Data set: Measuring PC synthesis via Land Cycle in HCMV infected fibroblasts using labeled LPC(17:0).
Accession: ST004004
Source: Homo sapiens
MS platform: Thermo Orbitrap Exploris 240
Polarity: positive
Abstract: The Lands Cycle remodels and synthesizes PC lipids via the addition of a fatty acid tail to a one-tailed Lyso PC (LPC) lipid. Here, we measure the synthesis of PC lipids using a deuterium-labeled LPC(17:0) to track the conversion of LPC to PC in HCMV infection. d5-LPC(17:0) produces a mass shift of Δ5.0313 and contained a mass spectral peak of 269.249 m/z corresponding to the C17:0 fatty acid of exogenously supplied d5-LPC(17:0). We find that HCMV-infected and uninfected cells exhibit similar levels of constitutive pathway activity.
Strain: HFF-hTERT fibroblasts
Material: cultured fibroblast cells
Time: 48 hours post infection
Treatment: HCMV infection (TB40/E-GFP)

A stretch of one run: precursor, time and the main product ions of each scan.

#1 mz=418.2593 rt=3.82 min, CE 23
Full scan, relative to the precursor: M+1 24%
257.3019 (999), 315.8805 (971), 147.8568 (892), 88.9778 (876), 215.9093 (851), 245.1171 (823)

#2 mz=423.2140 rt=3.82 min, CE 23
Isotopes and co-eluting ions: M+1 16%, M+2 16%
423.2140 (999), 202.0889 (195), 133.1180 (101), 169.8112 (98), 74.9824 (93), 367.8691 (92), 110.0284 (89)

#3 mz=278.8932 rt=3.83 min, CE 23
131.0572 (999)

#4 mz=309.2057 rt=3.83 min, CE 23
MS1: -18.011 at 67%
57.0534 (999), 177.8775 (790), 118.0652 (751), 243.9696 (722)

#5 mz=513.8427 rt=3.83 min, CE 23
202.0657 (999), 340.9677 (674), 138.1052 (654), 334.9920 (639), 116.9038 (639), 183.1136 (616)

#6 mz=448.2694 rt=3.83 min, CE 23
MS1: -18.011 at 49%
57.9893 (999), 227.7825 (969), 256.3180 (940), 74.9371 (878), 329.3253 (849)

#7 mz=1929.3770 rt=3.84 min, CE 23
202.0887 (999), 1744.6792 (645), 772.7603 (628), 605.9492 (608), 170.7770 (600), 165.6237 (587), 161.4970 (583), 652.6971 (576), 240.8678 (565), 594.6550 (550), 166.9491 (537)

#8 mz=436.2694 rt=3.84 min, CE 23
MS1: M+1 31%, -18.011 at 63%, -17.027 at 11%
72.0459 (999), 166.0379 (969), 195.8456 (944), 140.9308 (890)

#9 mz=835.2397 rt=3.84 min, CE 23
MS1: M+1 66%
357.0675 (999), 128.9013 (957), 272.7475 (829), 291.2336 (780), 500.1215 (779), 296.9695 (775), 244.1183 (751), 615.5258 (738), 377.8316 (729)

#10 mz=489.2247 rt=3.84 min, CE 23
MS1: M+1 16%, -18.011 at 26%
489.2257 (999), 82.1000 (102), 414.1545 (97), 171.7924 (94), 349.7558 (89), 84.9322 (79), 53.0589 (78)

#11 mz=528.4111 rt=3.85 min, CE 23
84.9934 (999), 65.8956 (823), 268.2932 (806), 113.8793 (679)

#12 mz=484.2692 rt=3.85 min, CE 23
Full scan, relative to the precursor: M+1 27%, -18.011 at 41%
484.2749 (999), 91.2513 (443), 69.8165 (391), 77.2472 (384), 64.8011 (364), 136.5866 (354), 348.9003 (350), 250.3456 (347), 62.3822 (346)

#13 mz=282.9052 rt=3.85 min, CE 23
202.0657 (999), 88.9782 (690), 85.0647 (675), 112.9089 (659), 126.0125 (659), 53.0771 (604)

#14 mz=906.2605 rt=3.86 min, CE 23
355.0706 (999), 429.0886 (689), 789.9244 (512), 98.0921 (466), 452.8782 (455), 242.1297 (428), 715.3676 (418), 293.6857 (397), 109.8635 (389), 125.0347 (378), 371.2347 (355), 329.0072 (351)

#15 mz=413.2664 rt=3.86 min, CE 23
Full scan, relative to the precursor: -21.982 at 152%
413.2652 (999), 104.8583 (178), 53.2434 (174), 56.6386 (170), 50.9721 (167), 78.1294 (165), 50.8714 (164), 82.3505 (162), 67.5668 (157), 70.1183 (152), 97.3223 (147), 359.4516 (146), 52.4697 (146), 78.4643 (143)

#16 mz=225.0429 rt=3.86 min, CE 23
225.0431 (999), 158.8879 (220), 159.1360 (218), 73.9027 (203), 61.0302 (198), 170.1066 (195)

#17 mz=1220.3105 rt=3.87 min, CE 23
878.0620 (999), 608.5629 (979), 1033.1704 (975), 683.5502 (899), 831.9855 (838), 345.1130 (811), 370.4165 (798), 622.7656 (781), 611.5546 (761), 465.9349 (758)

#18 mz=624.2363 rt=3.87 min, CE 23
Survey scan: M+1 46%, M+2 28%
202.0659 (999), 471.4302 (568), 299.7664 (562), 235.7507 (560), 401.1489 (557), 346.8127 (522), 122.8846 (516)

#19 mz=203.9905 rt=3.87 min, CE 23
203.9907 (999), 66.3962 (169), 134.1019 (162), 80.5315 (156), 51.8911 (155), 195.6771 (145), 118.5691 (141), 176.5664 (140), 55.4403 (136), 141.4986 (136)

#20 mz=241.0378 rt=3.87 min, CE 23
73.8576 (999), 67.6341 (871), 74.0731 (841), 51.6592 (779), 57.6772 (741)

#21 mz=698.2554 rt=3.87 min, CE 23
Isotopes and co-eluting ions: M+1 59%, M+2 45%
369.1224 (999), 295.1035 (834), 202.0658 (819), 239.0948 (642), 394.1469 (568), 105.8453 (529), 81.0509 (522), 165.9667 (466)

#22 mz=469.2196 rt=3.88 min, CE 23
469.2207 (999), 438.2671 (177), 172.9925 (174), 233.1851 (167), 340.8122 (164), 56.0771 (162), 410.3446 (149)

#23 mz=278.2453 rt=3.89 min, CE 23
278.2453 (999), 261.8621 (786), 76.9960 (782)

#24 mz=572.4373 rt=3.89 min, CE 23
170.7885 (999), 431.2033 (890), 431.9465 (858), 276.9443 (851), 86.9203 (822)

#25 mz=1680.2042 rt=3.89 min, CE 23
202.0889 (999), 1146.5474 (632), 647.7633 (619), 916.5648 (584), 515.5845 (576), 1146.7101 (548), 156.3181 (545), 570.1159 (514)

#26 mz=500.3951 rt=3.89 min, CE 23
500.3933 (999), 420.3181 (248), 75.0068 (243), 291.9891 (237), 185.0888 (232), 234.9956 (229), 446.4138 (218), 103.8601 (217), 254.1902 (217), 482.3756 (207), 161.7966 (199)

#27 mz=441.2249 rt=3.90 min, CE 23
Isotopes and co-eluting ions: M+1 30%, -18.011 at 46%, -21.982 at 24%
441.2246 (999), 236.9803 (36), 98.1182 (32)

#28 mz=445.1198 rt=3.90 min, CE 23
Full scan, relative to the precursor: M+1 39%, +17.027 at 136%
359.0287 (999), 202.0889 (762), 179.0715 (500), 223.9031 (429), 404.2499 (422), 184.1985 (418), 301.1198 (388)

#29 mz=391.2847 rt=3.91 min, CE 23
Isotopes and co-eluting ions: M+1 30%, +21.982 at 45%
202.0658 (999), 202.8646 (671), 77.2533 (670), 145.6972 (639), 123.0170 (609), 53.7259 (605), 50.8766 (594), 143.6805 (578), 54.3576 (546)

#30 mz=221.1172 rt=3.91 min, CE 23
221.1172 (999), 90.9767 (204), 212.0665 (48), 58.9027 (44)

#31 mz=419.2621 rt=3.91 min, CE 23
56.8050 (999), 346.8155 (758), 96.7474 (757), 53.2737 (751), 121.8018 (750), 351.1023 (708), 160.0988 (667), 63.3971 (666), 117.1975 (638)

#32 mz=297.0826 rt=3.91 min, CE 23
136.1382 (999), 157.0500 (850), 154.9148 (839), 110.1067 (797)

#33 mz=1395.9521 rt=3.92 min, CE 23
202.0888 (999), 1095.7294 (593), 249.8631 (591), 594.4047 (587), 529.7072 (580), 215.2474 (570), 602.1937 (526), 167.9795 (505)

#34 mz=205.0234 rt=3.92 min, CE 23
205.0231 (999), 88.9780 (208), 47.9405 (134), 153.0656 (131), 186.9875 (128), 110.0756 (119), 85.9992 (108)

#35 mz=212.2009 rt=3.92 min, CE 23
212.2008 (999), 88.9786 (280), 199.2109 (220), 115.9524 (194), 125.9526 (181), 51.9059 (176)

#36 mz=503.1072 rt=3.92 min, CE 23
299.0607 (999), 415.0349 (545), 281.0522 (318), 387.9617 (266), 427.1468 (230), 426.8828 (222)

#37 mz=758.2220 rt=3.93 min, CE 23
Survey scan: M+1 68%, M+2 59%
299.0618 (999), 429.0890 (641), 503.1071 (570), 355.0702 (410), 415.0360 (392), 359.0281 (359), 281.0510 (302), 239.0949 (195), 221.0847 (147), 167.0556 (145), 341.0189 (114), 80.9479 (102), 295.1039 (79), 225.0432 (76), 149.0447 (65), 402.7018 (40)

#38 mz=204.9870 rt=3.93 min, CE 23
204.9869 (999), 202.0656 (188), 88.9779 (122), 171.9185 (98), 95.1033 (94), 129.9866 (88)

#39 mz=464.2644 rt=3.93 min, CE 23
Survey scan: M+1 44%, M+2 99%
50.0759 (999), 329.7375 (976), 185.8135 (969), 222.0598 (941), 219.0805 (912), 217.2240 (895), 244.0728 (875), 191.9540 (865), 50.0706 (860), 436.1155 (840)

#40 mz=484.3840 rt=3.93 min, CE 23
473.3322 (999), 149.0927 (938), 457.0495 (861), 136.0905 (860), 326.2193 (858)

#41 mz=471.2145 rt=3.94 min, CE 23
471.2159 (999), 305.2478 (198), 371.9891 (180), 244.8338 (170), 169.8152 (170), 220.7566 (169), 136.9648 (168), 75.9340 (166), 94.9177 (160), 74.0854 (159), 89.1094 (148)

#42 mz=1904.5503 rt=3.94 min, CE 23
651.6724 (999), 288.8134 (948), 435.4049 (937), 278.0417 (915), 1739.3884 (891), 1778.2804 (888), 323.7139 (879), 162.2173 (846), 178.0301 (802), 568.4619 (785)

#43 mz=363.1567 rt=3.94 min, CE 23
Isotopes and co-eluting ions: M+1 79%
363.1560 (999), 233.0547 (534), 272.1026 (207), 305.3468 (206), 63.9080 (186), 94.8970 (168)

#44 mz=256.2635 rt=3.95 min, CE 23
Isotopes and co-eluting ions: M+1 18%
256.2633 (999)

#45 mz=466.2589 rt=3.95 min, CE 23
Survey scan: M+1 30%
84.1030 (999), 356.3783 (889), 50.0595 (838), 84.0988 (807), 154.8026 (793)

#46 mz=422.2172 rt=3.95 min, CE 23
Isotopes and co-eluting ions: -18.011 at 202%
207.9406 (999), 280.2056 (934), 288.7358 (834), 56.0712 (789), 56.0731 (725)

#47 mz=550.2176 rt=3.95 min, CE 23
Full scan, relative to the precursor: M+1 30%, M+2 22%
277.6583 (999), 403.1532 (933), 443.4677 (852), 203.3878 (786), 81.6235 (780), 77.6570 (752), 160.9499 (751), 132.6176 (750)

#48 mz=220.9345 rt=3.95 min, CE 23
90.9764 (999), 66.2789 (235), 100.7820 (231), 51.6358 (206), 63.4205 (200), 84.1510 (193), 116.5761 (192), 67.2098 (186), 202.5194 (180), 61.9135 (174)

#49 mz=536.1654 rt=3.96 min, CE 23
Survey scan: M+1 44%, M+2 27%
299.0617 (999), 281.0514 (938), 415.0381 (764), 149.0450 (673), 308.7497 (648), 344.8883 (580), 99.8966 (539), 164.8082 (511), 174.9460 (494), 419.7759 (483)

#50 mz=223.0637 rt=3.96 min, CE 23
223.0637 (999), 95.0698 (145), 203.0700 (125), 179.9669 (119), 78.9649 (117), 110.9671 (115), 169.1579 (111), 97.8525 (108)

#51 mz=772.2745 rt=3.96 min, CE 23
107.9669 (999), 88.9783 (777), 221.0844 (731), 522.5960 (726), 437.8472 (697), 300.9785 (676), 259.2529 (652), 669.9239 (633), 629.7676 (598)

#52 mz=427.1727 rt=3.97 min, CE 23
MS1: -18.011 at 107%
427.1732 (999), 143.1852 (173), 208.0726 (159), 141.8192 (157), 53.9834 (149)

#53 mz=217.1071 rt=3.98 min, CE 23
217.1069 (999), 108.0610 (168)

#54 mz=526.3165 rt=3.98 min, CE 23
508.9233 (999), 327.2019 (972), 77.9219 (886), 288.6880 (878), 515.5205 (863), 127.8704 (832), 75.9831 (821), 59.0283 (784), 65.0264 (783)

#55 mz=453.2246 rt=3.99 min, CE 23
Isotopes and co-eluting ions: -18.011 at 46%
453.2242 (999), 143.9199 (221), 278.6935 (212), 204.9781 (205), 344.7290 (200), 121.8821 (199), 435.1658 (191)

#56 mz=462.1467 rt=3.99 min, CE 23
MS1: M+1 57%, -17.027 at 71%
202.0657 (999), 148.7430 (564), 59.2115 (533), 71.2972 (509), 70.5319 (494), 73.6087 (486), 125.4772 (475), 195.7618 (472)

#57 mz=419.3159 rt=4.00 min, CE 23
99.9715 (999), 125.1435 (991), 91.0683 (987), 123.0991 (942), 356.0016 (902), 102.0454 (856), 92.8984 (807)

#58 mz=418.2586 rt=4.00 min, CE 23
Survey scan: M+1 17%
237.2562 (999), 319.1924 (998), 306.0202 (920), 244.1704 (915), 181.8497 (800)

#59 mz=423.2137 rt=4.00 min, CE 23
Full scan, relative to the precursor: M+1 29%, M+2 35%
423.2142 (999), 116.6907 (77), 123.6397 (71), 57.9968 (69), 72.5782 (69), 88.5493 (69), 194.7370 (69), 83.1940 (68), 73.5939 (66), 63.8034 (66), 152.0297 (63), 63.4035 (62), 98.2086 (59)

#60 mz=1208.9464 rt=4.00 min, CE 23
432.6356 (999), 234.4096 (919), 177.3776 (881), 794.4231 (879), 806.9357 (869), 253.4256 (843), 589.7746 (823)

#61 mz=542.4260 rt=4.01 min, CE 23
172.9540 (999), 64.9356 (832), 147.8114 (772), 193.9983 (741)

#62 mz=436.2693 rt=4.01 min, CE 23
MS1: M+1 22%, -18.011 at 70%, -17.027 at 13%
386.9640 (999), 237.1916 (881), 117.1292 (817), 57.9954 (812)

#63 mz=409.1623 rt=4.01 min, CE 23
409.1625 (999), 341.7927 (261), 190.8308 (258), 136.8994 (243), 84.1104 (233)
